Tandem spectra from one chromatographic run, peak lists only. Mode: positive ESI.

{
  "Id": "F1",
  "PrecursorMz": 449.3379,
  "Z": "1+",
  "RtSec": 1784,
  "ms2": [[431.2929, 100], [431.9925, 36], [408.3174, 15], [337.0961, 12], [243.1318, 12], [433.2171, 11], [441.0103, 11], [391.2766, 9], [409.3659, 8], [407.1553, 8], [255.1863, 8], [346.3463, 7], [405.4584, 7], [165.1867, 7], [291.0995, 7], [166.1126, 7], [406.2074, 6], [307.2633, 6], [333.3849, 6], [435.2686, 6], [393.2258, 6], [385.7522, 6], [204.1531, 6], [184.0446, 5], [147.0001, 5], [364.9698, 5], [403.1045, 5], [308.9394, 4]]
}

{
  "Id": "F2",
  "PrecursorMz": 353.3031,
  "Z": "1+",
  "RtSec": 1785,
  "ms2": [[311.1226, 100], [218.9861, 86], [109.0900, 80], [121.1053, 68], [233.0959, 67], [334.9511, 64], [295.1085, 59], [247.2755, 51], [309.0685, 48], [312.1555, 39], [235.0333, 39], [294.0316, 36], [293.2204, 33], [279.2585, 31], [178.1796, 31], [336.3833, 30], [155.1635, 29], [310.1112, 27], [338.9595, 26], [261.2185, 24], [238.1980, 17], [257.1435, 12]]
}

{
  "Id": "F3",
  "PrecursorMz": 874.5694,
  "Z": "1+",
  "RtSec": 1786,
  "ms2": [[184.0732, 100], [787.4327, 11], [691.5297, 10], [590.1755, 8], [689.6526, 6], [185.0763, 5], [503.1541, 5], [638.1082, 4], [106.0628, 4], [155.8181, 4], [300.1839, 4], [732.5093, 4], [121.1155, 4], [318.3915, 4], [122.0496, 4], [91.8838, 4], [520.7865, 4]]
}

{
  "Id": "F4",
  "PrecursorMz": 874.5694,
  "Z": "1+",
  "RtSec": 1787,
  "ms2": [[689.6398, 100], [815.6196, 62], [787.4796, 55], [590.1940, 44], [856.7266, 36], [856.0867, 23], [830.8430, 17], [838.7145, 12], [776.4658, 10], [865.2061, 10], [732.5098, 9], [592.3563, 8], [506.4204, 6], [744.4075, 6], [409.3768, 5], [184.0526, 5], [488.4140, 5], [690.9276, 5], [467.0830, 5], [614.5514, 5], [832.4979, 5], [682.4951, 5], [850.5839, 5], [857.9005, 5], [508.4352, 4], [859.0923, 4], [630.5737, 4], [755.6981, 4]]
}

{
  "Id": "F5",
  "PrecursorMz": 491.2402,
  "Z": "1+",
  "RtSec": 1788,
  "ms2": [[224.9786, 100], [491.2390, 59], [489.2235, 38], [487.2085, 12], [223.9779, 8], [208.9835, 6], [207.9750, 3], [263.2367, 2], [371.1837, 2]]
}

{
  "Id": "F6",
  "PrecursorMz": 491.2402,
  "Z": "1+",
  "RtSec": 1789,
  "ms2": [[491.2433, 100], [489.2076, 64], [488.5684, 8], [473.4688, 6], [487.1758, 6], [371.2415, 3], [471.2515, 3], [486.2538, 3], [460.2968, 3], [433.2664, 2], [443.3789, 2], [435.2071, 2], [472.4471, 2], [263.2321, 2], [449.2113, 1]]
}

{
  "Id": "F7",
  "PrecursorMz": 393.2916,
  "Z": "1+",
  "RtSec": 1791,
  "ms2": [[149.0231, 100], [150.0265, 98], [151.0281, 41], [217.0175, 10], [168.0363, 7], [167.0328, 4], [393.2932, 4], [296.2666, 3], [241.8099, 3], [357.8600, 3], [109.0996, 3], [125.0959, 3], [208.9509, 3], [147.1168, 2]]
}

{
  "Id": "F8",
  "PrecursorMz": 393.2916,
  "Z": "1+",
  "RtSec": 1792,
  "ms2": [[281.0776, 100], [280.1038, 69], [148.9565, 63], [149.9536, 42], [393.2965, 36], [150.9930, 25], [375.1803, 18], [263.1245, 17], [114.1486, 16], [262.0922, 14], [168.0509, 14], [278.9980, 12], [261.0779, 9], [166.9625, 9], [71.0500, 6], [352.2549, 6], [384.2774, 5], [115.1449, 5], [357.2617, 4], [376.2103, 4], [169.0178, 3], [333.3513, 3], [337.1664, 2], [319.2578, 2]]
}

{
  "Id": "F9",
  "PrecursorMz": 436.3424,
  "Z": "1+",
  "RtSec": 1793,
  "ms2": [[98.9842, 100], [124.9998, 94], [184.0731, 81], [149.0232, 16], [128.0707, 10], [349.1953, 7], [430.8698, 5], [350.2011, 5], [275.6926, 5], [422.3602, 5], [142.1294, 5], [311.7682, 4], [152.8435, 4], [100.0191, 4], [152.8522, 3]]
}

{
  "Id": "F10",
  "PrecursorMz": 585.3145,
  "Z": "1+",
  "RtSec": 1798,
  "ms2": [[567.4008, 100], [194.9892, 94], [461.3782, 60], [568.4023, 34], [576.2063, 28], [300.7543, 27], [527.4524, 26], [566.5103, 19], [371.2680, 17], [413.3008, 17], [439.3521, 14], [525.4158, 13], [542.8044, 12], [441.3379, 10], [487.3398, 9], [541.3698, 9], [573.7574, 8], [526.3425, 8], [549.6417, 8], [521.3904, 7], [472.3486, 7], [314.1748, 7], [539.5150, 7], [528.3020, 7], [255.1590, 6], [529.4284, 6], [367.2393, 6], [345.2212, 6]]
}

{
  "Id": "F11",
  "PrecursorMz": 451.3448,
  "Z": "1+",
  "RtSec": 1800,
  "ms2": [[433.3389, 100], [244.9927, 47], [395.2257, 38], [393.1360, 24], [423.3617, 21], [333.2852, 19], [407.2611, 19], [391.4023, 18], [392.2851, 14], [409.1656, 13], [401.9167, 12], [311.2428, 11], [376.6961, 10], [363.4397, 10], [418.2699, 10], [199.0313, 10], [419.1931, 9], [227.2438, 9], [410.9611, 9], [377.3306, 8], [231.1867, 8], [408.3239, 7], [442.3089, 7], [329.3042, 6], [332.1013, 6], [315.1228, 6], [339.3390, 6], [394.0758, 6]]
}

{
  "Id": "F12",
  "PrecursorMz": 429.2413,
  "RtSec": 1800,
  "ms2": [[318.9031, 100], [429.2475, 20], [341.0439, 17], [411.2225, 14], [208.9054, 8], [371.1031, 5], [402.1223, 3], [320.0650, 2]]
}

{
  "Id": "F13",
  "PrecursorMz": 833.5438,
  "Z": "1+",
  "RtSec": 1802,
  "ms2": [[746.5385, 100], [704.4180, 80], [815.4332, 69], [183.9928, 50], [774.7853, 25], [774.0704, 23], [760.5415, 22], [648.3860, 21], [689.4888, 20], [801.4618, 20], [771.6578, 20], [355.0276, 19], [789.2622, 19], [775.6146, 16], [798.2965, 13], [516.7622, 13], [742.5511, 12], [549.1318, 11], [476.2749, 11], [747.3298, 10], [623.5236, 10], [661.5101, 9], [356.1193, 9], [505.3332, 9], [703.5439, 9], [808.7255, 9], [748.6040, 8], [252.9316, 8]]
}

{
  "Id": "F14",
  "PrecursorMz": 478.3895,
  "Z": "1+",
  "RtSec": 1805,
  "ms2": [[460.4114, 100], [461.3327, 79], [436.2450, 36], [423.2553, 34], [421.2600, 25], [265.2687, 25], [193.8946, 24], [365.2619, 19], [459.5002, 19], [405.3949, 16], [311.2329, 16], [456.2185, 16], [270.1661, 15], [313.2655, 14], [317.2666, 13], [294.3161, 13], [358.3031, 13], [390.3766, 12], [420.2202, 12], [419.2703, 12], [417.4356, 11], [247.1889, 11], [433.3524, 11], [432.2966, 11], [416.2968, 11], [328.6991, 11], [384.0623, 11], [418.3878, 10]]
}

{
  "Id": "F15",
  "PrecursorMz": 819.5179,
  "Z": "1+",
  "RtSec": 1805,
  "ms2": [[184.0730, 100], [206.9758, 24], [721.5167, 15], [185.0764, 9], [802.6682, 7], [379.2303, 7], [124.0969, 6], [393.1996, 6], [636.9714, 6], [475.7787, 6], [92.0427, 6]]
}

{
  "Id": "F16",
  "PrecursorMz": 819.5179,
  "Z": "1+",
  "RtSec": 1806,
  "ms2": [[801.5181, 100], [760.0200, 81], [535.0308, 78], [772.4738, 46], [802.2445, 44], [775.5538, 39], [359.0827, 35], [737.2344, 33], [725.3009, 32], [621.7586, 29], [660.6453, 25], [670.6051, 25], [718.1448, 25], [805.6820, 23], [721.7233, 23], [513.1876, 21], [184.1263, 20], [634.6167, 19], [447.9452, 19], [695.7714, 19], [553.0997, 17], [760.7228, 17], [591.1910, 16], [577.5790, 15], [783.2006, 15], [739.4991, 14], [795.1213, 14], [777.4457, 14]]
}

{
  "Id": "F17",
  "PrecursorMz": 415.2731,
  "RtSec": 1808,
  "ms2": [[415.2721, 100], [302.1444, 78], [303.1469, 34], [301.1411, 33], [189.0156, 27], [190.0190, 17], [171.0053, 11], [172.0085, 7], [191.0208, 5], [173.0099, 2], [344.9750, 2]]
}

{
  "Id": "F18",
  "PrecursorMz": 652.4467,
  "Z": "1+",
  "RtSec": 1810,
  "ms2": [[369.2343, 100], [592.5002, 64], [635.4464, 51], [368.2649, 46], [367.4074, 40], [610.1599, 34], [254.9995, 30], [227.0464, 29], [184.9888, 29], [634.4025, 29], [597.1797, 27], [550.4335, 24], [297.1071, 21], [212.9546, 18], [547.3360, 15], [573.1225, 15], [533.4158, 13], [323.8975, 12], [570.2537, 12], [530.4620, 12], [565.2206, 11], [650.0938, 10], [623.4494, 10], [140.1596, 10], [593.6155, 10], [325.7027, 9], [606.3500, 9], [607.2693, 9]]
}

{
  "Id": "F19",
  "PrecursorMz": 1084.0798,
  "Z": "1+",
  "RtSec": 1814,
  "ms2": [[1067.0737, 100], [1066.0388, 91], [1079.7411, 53], [1040.6760, 41], [1051.6677, 41], [1069.2639, 39], [944.6510, 38], [502.3136, 38], [713.5044, 34], [778.3875, 32], [668.4133, 31], [979.6616, 29], [1057.3844, 28], [772.9083, 28], [444.8486, 26], [799.2341, 25], [700.3864, 23], [1025.7330, 22], [1077.1024, 22], [1036.6572, 21], [535.0886, 18], [997.3348, 17], [964.3270, 14], [303.1776, 14], [790.4019, 14], [1067.8186, 13], [1009.4874, 13], [827.7440, 12]]
}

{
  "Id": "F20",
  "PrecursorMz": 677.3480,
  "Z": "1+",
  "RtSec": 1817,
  "ms2": [[659.3180, 100], [591.9886, 98], [393.3492, 68], [611.2452, 63], [660.4390, 53], [616.9771, 40], [635.1737, 34], [533.7882, 32], [593.1390, 32], [650.0332, 30], [604.6721, 29], [309.0088, 26], [307.9235, 26], [589.6581, 25], [547.9879, 23], [379.1600, 22], [491.2942, 21], [281.3519, 21], [597.4362, 21], [633.5293, 20], [449.3117, 18], [601.4127, 18], [634.3026, 18], [445.2944, 17], [297.1141, 16], [548.8582, 15], [618.9944, 15], [287.2758, 15]]
}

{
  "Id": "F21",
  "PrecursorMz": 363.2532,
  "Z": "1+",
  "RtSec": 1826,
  "ms2": [[247.0004, 100], [265.1512, 25], [345.1670, 24], [99.0452, 22], [148.9866, 19], [363.2570, 16], [346.1592, 5], [317.1737, 5], [305.0166, 4], [279.1148, 3], [303.0112, 3], [195.2320, 3], [219.1019, 2], [307.1187, 2], [205.0912, 2], [319.2828, 2]]
}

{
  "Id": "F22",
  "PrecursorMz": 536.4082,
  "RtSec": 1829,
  "ms2": [[536.4071, 100], [104.1071, 16], [299.0615, 11], [281.0510, 10], [415.0367, 8], [149.0448, 6], [240.0993, 6], [476.8698, 5], [184.0731, 4], [181.0261, 4], [417.8566, 3], [359.0280, 2], [344.9757, 2], [221.0843, 2], [223.0635, 2], [341.0177, 2], [167.0552, 1], [503.1060, 1], [125.0000, 1], [320.9195, 1], [477.8722, 1], [358.8430, 1], [326.9656, 1], [302.9081, 1], [451.8603, 1]]
}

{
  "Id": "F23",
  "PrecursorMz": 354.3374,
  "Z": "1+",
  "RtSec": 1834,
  "ms2": [[337.2576, 100], [88.0137, 99], [267.1098, 42], [338.2295, 33], [199.1331, 25], [313.3838, 24], [283.0805, 18], [319.1457, 17], [259.2713, 17], [309.2033, 16], [255.1754, 16], [269.3149, 16], [137.1127, 15], [324.7391, 13], [175.0144, 12], [295.0742, 12], [285.1364, 12], [103.1300, 12], [89.0201, 11], [268.2927, 10], [328.1987, 10], [249.2203, 9], [123.1538, 9], [285.8568, 9], [339.0602, 9], [295.8048, 8], [176.0410, 8], [312.0788, 8]]
}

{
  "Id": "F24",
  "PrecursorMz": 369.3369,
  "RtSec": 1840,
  "ms2": [[327.1155, 100], [351.2710, 72], [267.1818, 55], [85.0200, 43], [285.2551, 38], [281.0234, 31], [339.3761, 24], [313.1384, 22], [309.0191, 19], [243.1670, 16], [287.1898, 16], [259.2413, 13], [161.1454, 12], [247.2067, 12], [203.1780, 12], [257.1147, 12], [352.2930, 11], [273.3215, 11], [215.1492, 10], [217.1640, 10], [229.1865, 10], [189.1947, 10], [175.1467, 10], [135.1239, 8], [311.2017, 7], [341.3658, 7], [219.1869, 7], [147.1169, 7]]
}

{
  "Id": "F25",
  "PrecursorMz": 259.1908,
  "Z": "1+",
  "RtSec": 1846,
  "ms2": [[147.0614, 100], [241.2059, 45], [216.9104, 12], [159.1908, 10], [221.0984, 8], [231.1857, 8], [111.0350, 7], [135.0981, 7], [157.1426, 6], [171.1307, 6], [217.8516, 4]]
}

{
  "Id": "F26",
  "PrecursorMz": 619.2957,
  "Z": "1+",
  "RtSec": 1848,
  "ms2": [[619.2960, 100], [589.3035, 68], [563.2566, 45], [507.2289, 8], [417.3264, 5], [473.3523, 4], [361.1791, 4], [601.3202, 2], [533.3110, 2], [559.2576, 2]]
}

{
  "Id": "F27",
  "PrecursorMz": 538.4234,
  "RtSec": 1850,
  "ms2": [[104.1071, 100], [538.4217, 74], [478.8658, 31], [419.8521, 18], [184.0732, 13], [167.9796, 11], [477.2717, 9], [322.9146, 8], [304.9035, 5], [479.8677, 5], [453.8580, 4], [360.8390, 4], [436.8537, 3], [435.8466, 3], [420.8545, 3], [417.0343, 2], [124.9997, 2]]
}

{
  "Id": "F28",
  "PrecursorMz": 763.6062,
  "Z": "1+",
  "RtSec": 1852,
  "ms2": [[184.0729, 100], [665.4524, 24], [185.0767, 21], [186.0777, 12], [328.1260, 7], [627.3480, 6], [198.2393, 4], [318.3772, 4], [498.0521, 4], [649.1276, 4], [653.6884, 4], [90.8801, 4], [182.0282, 4], [145.8545, 3]]
}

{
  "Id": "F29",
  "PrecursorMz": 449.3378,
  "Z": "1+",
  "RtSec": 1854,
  "ms2": [[431.3059, 100], [432.1428, 71], [389.1255, 37], [413.3816, 35], [363.8961, 31], [391.3206, 23], [406.4485, 20], [346.9196, 19], [353.1656, 18], [394.2972, 18], [242.9365, 18], [393.1760, 15], [239.1349, 14], [361.2409, 14], [355.2780, 13], [407.2925, 12], [335.0081, 11], [287.8442, 11], [123.1289, 11], [405.0959, 10], [433.2702, 9], [301.3632, 9], [419.2767, 8], [403.4502, 8], [283.3209, 8], [317.2087, 7], [167.9753, 7], [223.0960, 7]]
}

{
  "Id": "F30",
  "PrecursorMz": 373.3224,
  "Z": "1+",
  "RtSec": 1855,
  "ms2": [[111.0441, 100], [129.0545, 74], [112.0474, 52], [101.0597, 43], [130.0578, 42], [187.0966, 32], [102.0630, 16], [131.0588, 15], [284.2666, 12], [113.0476, 10], [148.0697, 9], [147.0646, 7], [355.3014, 6], [206.2598, 5], [288.7672, 5], [363.9593, 5], [169.0851, 5], [191.9116, 4]]
}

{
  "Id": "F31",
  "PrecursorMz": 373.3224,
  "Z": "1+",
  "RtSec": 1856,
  "ms2": [[261.1536, 100], [260.1330, 64], [147.0468, 20], [259.1265, 20], [242.1169, 19], [243.1464, 19], [129.0257, 17], [148.0727, 14], [129.9446, 13], [130.9832, 7], [241.0955, 6], [149.0492, 6], [355.2468, 6], [357.1629, 5], [315.1005, 3], [187.0687, 3], [111.1137, 3], [284.3241, 3], [283.2445, 2]]
}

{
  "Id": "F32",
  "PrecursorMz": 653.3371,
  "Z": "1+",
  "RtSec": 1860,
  "ms2": [[448.1728, 100], [117.0102, 73], [447.1692, 68], [354.1912, 57], [245.0939, 46], [391.1068, 46], [353.1878, 44], [392.1103, 42], [384.2019, 35], [383.1987, 22], [246.0971, 22], [189.0310, 21], [418.1625, 20], [264.2685, 18], [323.1772, 18], [324.1811, 17], [241.0626, 17], [417.1603, 17], [402.2118, 15], [147.0203, 14], [361.0955, 14], [211.0517, 13], [259.0126, 11], [184.0731, 11], [362.0991, 11], [242.0654, 10], [118.0131, 10], [401.2094, 10]]
}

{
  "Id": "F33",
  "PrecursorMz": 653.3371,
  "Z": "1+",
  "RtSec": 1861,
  "ms2": [[448.1777, 100], [447.1869, 76], [391.1961, 18], [392.1725, 18], [598.2593, 5], [383.1414, 5], [354.1514, 4], [353.2257, 4], [384.2934, 3], [417.1740, 3], [636.4832, 3], [622.4956, 3], [370.2137, 2], [324.1810, 2], [624.4458, 2]]
}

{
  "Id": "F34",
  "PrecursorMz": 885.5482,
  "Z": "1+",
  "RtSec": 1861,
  "ms2": [[184.0732, 100], [341.2477, 21], [286.9901, 16], [341.3055, 15], [285.2243, 11], [185.0772, 9], [267.2095, 7], [625.5114, 5], [334.1423, 5], [294.1255, 5], [310.3356, 4], [176.0343, 4], [623.1173, 4], [429.0895, 4], [292.7145, 4], [235.2226, 4], [198.7979, 4]]
}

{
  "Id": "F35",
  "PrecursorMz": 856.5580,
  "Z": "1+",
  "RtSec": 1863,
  "ms2": [[769.4821, 100], [184.0083, 35], [838.6023, 23], [797.5391, 18], [770.5701, 10], [771.6143, 7], [799.5411, 6], [826.3533, 6], [694.3522, 6], [757.7002, 6], [820.4918, 5], [773.1971, 5], [596.4067, 5], [516.5862, 4], [847.7791, 4], [650.5474, 4], [689.3416, 4], [813.0610, 4], [731.2708, 4], [696.4996, 4], [531.6498, 3], [800.2625, 3], [834.3250, 3], [571.8116, 3], [487.5294, 3], [796.6011, 3], [524.2018, 3], [716.4288, 3]]
}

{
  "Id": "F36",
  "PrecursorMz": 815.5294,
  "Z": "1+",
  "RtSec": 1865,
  "ms2": [[505.3446, 100], [815.5341, 94], [797.5371, 35], [717.4753, 19], [431.3136, 16], [184.0240, 12], [756.5638, 10], [798.6906, 10], [459.2592, 10], [531.0594, 9], [771.9309, 9], [219.1920, 8], [477.3125, 7], [772.5801, 7], [770.5760, 6], [758.3446, 6], [805.1873, 5], [701.5859, 5], [550.3402, 5], [407.2282, 5], [612.4187, 5], [461.2803, 5], [719.3373, 5], [555.5612, 5], [608.8699, 5], [783.5614, 5], [556.3412, 5], [437.1826, 4]]
}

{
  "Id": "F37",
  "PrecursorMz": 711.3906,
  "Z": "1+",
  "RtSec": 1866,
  "ms2": [[693.3599, 100], [651.3436, 94], [653.4435, 76], [694.4279, 56], [652.7554, 53], [666.8611, 44], [650.5931, 41], [613.5292, 37], [591.7609, 37], [690.8904, 30], [626.1015, 24], [528.3168, 23], [341.1101, 22], [183.9578, 22], [380.9310, 20], [692.4744, 20], [669.7726, 19], [424.1996, 18], [668.1411, 18], [351.0927, 18], [426.9075, 17], [422.1715, 17], [623.2648, 16], [678.1145, 16], [655.5510, 15], [437.1611, 15], [589.6302, 15], [371.1061, 14]]
}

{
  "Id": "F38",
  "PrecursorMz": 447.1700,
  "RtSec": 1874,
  "ms2": [[391.1154, 100], [417.2389, 10], [335.0752, 7], [228.1320, 6], [429.4286, 5], [289.0718, 4], [141.1875, 4], [431.2493, 4], [387.2667, 3], [308.9334, 2], [229.2366, 2], [255.0544, 2], [307.2232, 2]]
}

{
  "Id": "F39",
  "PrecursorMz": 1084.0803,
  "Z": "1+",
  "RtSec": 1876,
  "ms2": [[1066.9315, 100], [603.0266, 99], [999.6792, 16], [964.8655, 14], [1077.1772, 14], [1023.7870, 14], [946.5906, 13], [964.1616, 11], [1040.1981, 11], [1025.6147, 11], [1052.7354, 10], [1082.5304, 9], [716.3770, 9], [889.6521, 9], [840.7756, 9], [996.5133, 8], [1020.4645, 8], [743.9637, 8], [302.7847, 8], [546.9689, 7], [997.6375, 7], [1036.7463, 7], [574.8975, 7], [759.6840, 7], [1081.4536, 7], [943.6182, 6], [969.7233, 6], [942.3912, 5]]
}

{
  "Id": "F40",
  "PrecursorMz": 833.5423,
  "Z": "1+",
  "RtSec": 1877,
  "ms2": [[163.1116, 100], [219.1741, 79], [107.0492, 69], [184.0730, 29], [486.2222, 26], [498.2226, 25], [592.2656, 17], [213.0906, 15], [380.1817, 13], [546.2596, 6], [746.4818, 5], [440.2180, 2], [147.0810, 2]]
}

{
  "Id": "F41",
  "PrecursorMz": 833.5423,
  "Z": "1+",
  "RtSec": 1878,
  "ms2": [[592.2635, 100], [648.4083, 95], [704.4600, 33], [647.6788, 17], [703.7190, 10], [746.5112, 8], [815.4490, 3], [486.2977, 3], [591.1907, 2], [219.0444, 2], [554.3954, 2]]
}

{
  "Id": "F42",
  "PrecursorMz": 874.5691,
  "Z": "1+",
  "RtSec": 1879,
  "ms2": [[689.6809, 100], [787.6289, 87], [856.5251, 72], [815.5099, 37], [788.8475, 29], [590.3488, 22], [591.5408, 21], [789.6553, 19], [831.3678, 17], [864.9839, 16], [814.6194, 15], [816.2017, 13], [715.9548, 12], [703.3711, 11], [702.6794, 11], [550.7532, 11], [592.4795, 10], [859.9840, 10], [836.3253, 9], [857.4529, 9], [688.5483, 9], [869.1750, 9], [509.2708, 9], [782.2300, 9], [667.6339, 8], [656.4941, 8], [775.9438, 7], [535.2769, 7]]
}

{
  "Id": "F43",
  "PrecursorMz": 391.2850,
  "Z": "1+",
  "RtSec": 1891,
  "ms2": [[279.0970, 100], [148.9574, 79], [113.0549, 25], [261.0787, 21], [166.9705, 18], [71.0859, 7], [247.0758, 3], [233.1046, 2], [275.1489, 2], [373.3003, 2]]
}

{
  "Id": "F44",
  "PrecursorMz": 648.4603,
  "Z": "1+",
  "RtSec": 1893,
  "ms2": [[183.9676, 100], [630.3867, 12], [588.1456, 9], [631.3883, 6], [604.1642, 5], [429.7996, 4], [590.4436, 4], [620.0923, 3], [575.8913, 3], [452.3636, 3], [602.4390, 3], [559.0899, 3], [545.4548, 3], [589.2712, 3], [562.4729, 2], [448.4189, 2], [366.0186, 2], [226.1166, 2], [583.1757, 2], [547.2739, 2], [412.0000, 2]]
}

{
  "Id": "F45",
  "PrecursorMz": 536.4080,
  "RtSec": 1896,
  "ms2": [[536.4069, 100], [299.0616, 18], [281.0509, 15], [104.1071, 12], [415.0366, 12], [149.0447, 10], [476.8697, 6], [240.0995, 5], [184.0731, 3], [359.0284, 3], [417.8566, 3], [221.0841, 2], [181.0258, 2], [503.1072, 2], [344.9763, 2], [223.0632, 2], [341.0175, 2], [167.0550, 2], [477.8702, 1], [320.9203, 1], [147.0655, 1], [124.9998, 1], [433.8551, 1], [326.9671, 1], [239.0952, 1], [297.0818, 1], [434.8586, 1]]
}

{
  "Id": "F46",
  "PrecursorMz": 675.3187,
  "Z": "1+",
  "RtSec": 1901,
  "ms2": [[675.3179, 100], [184.0732, 16], [469.1516, 10], [185.0769, 2], [407.1952, 1], [367.2031, 1], [311.1388, 1]]
}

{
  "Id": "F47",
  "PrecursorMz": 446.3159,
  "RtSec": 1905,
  "ms2": [[228.1104, 100], [431.3774, 71], [428.2689, 25], [241.1430, 20], [430.0782, 19], [429.3150, 18], [386.0162, 10], [361.0872, 7], [400.2601, 4], [228.9790, 4], [390.6677, 3], [219.2391, 3], [342.0759, 3], [387.1844, 3], [403.3351, 3], [406.3464, 3], [418.4103, 2], [401.1933, 2], [329.2371, 2], [243.1866, 2]]
}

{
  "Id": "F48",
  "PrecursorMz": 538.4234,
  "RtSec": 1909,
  "ms2": [[104.1072, 100], [538.4229, 76], [478.8661, 38], [419.8526, 20], [184.0733, 13], [322.9149, 9], [304.9044, 7], [479.8682, 7], [453.8588, 5], [360.8393, 4], [435.8471, 4], [436.8547, 3], [417.0349, 3], [420.8553, 3], [125.0000, 3], [301.0591, 2], [299.0619, 2], [283.0485, 2]]
}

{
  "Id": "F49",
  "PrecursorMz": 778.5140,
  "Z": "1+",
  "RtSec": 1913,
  "ms2": [[760.7343, 100], [283.0706, 90], [719.4114, 56], [718.2910, 44], [496.4624, 36], [637.5894, 33], [184.0477, 29], [577.3701, 28], [761.6578, 23], [664.3689, 21], [495.5741, 17], [704.6726, 16], [735.4658, 15], [747.4862, 15], [613.4437, 14], [599.5083, 14], [465.0478, 13], [748.4561, 13], [710.2662, 13], [660.5565, 12], [616.5674, 12], [522.4359, 12], [736.8599, 11], [472.2802, 11], [734.4830, 10], [700.4741, 10], [688.2075, 10], [752.6459, 10]]
}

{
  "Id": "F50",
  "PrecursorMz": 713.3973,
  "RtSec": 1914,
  "ms2": [[655.4575, 100], [654.3833, 90], [695.6346, 52], [615.6215, 41], [696.6823, 35], [653.4895, 33], [677.4417, 22], [593.4910, 21], [567.2288, 17], [694.7212, 16], [605.0038, 15], [670.3452, 15], [457.1912, 14], [507.2798, 13], [625.2338, 13], [675.5034, 13], [529.4310, 12], [524.4347, 12], [651.7462, 12], [551.3991, 12], [596.1056, 12], [671.2520, 11], [678.2821, 11], [639.5877, 10], [431.3664, 10], [448.5059, 10], [613.0927, 9], [541.5157, 9]]
}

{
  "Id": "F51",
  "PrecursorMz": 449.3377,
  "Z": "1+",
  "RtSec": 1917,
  "ms2": [[431.3216, 100], [389.3539, 32], [432.4136, 29], [364.8937, 24], [414.0567, 21], [243.1158, 20], [255.1062, 16], [149.1408, 15], [393.0021, 13], [421.0433, 13], [387.2554, 12], [333.1920, 12], [309.2228, 11], [346.8618, 11], [417.3059, 11], [419.0235, 11], [257.1188, 11], [405.0970, 10], [368.9141, 10], [345.0892, 9], [389.9898, 8], [330.9324, 8], [367.1751, 8], [328.2889, 8], [351.2487, 7], [329.1836, 7], [346.0614, 7], [125.1318, 6]]
}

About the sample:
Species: Homo sapiens
Mass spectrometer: LTQ Orbitrap Velos
Run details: strain: Calu-3; extract: MPLEx chloroform/methanol, organic phase (lipids); method: lipidomics LC-MS/MS, positive mode, C18 column, LTQ Orbitrap Velos; treatment: pandemic H1N1 influenza virus (Cal04); time: 12 h; material: cultured lung cells, lipid extract
Study: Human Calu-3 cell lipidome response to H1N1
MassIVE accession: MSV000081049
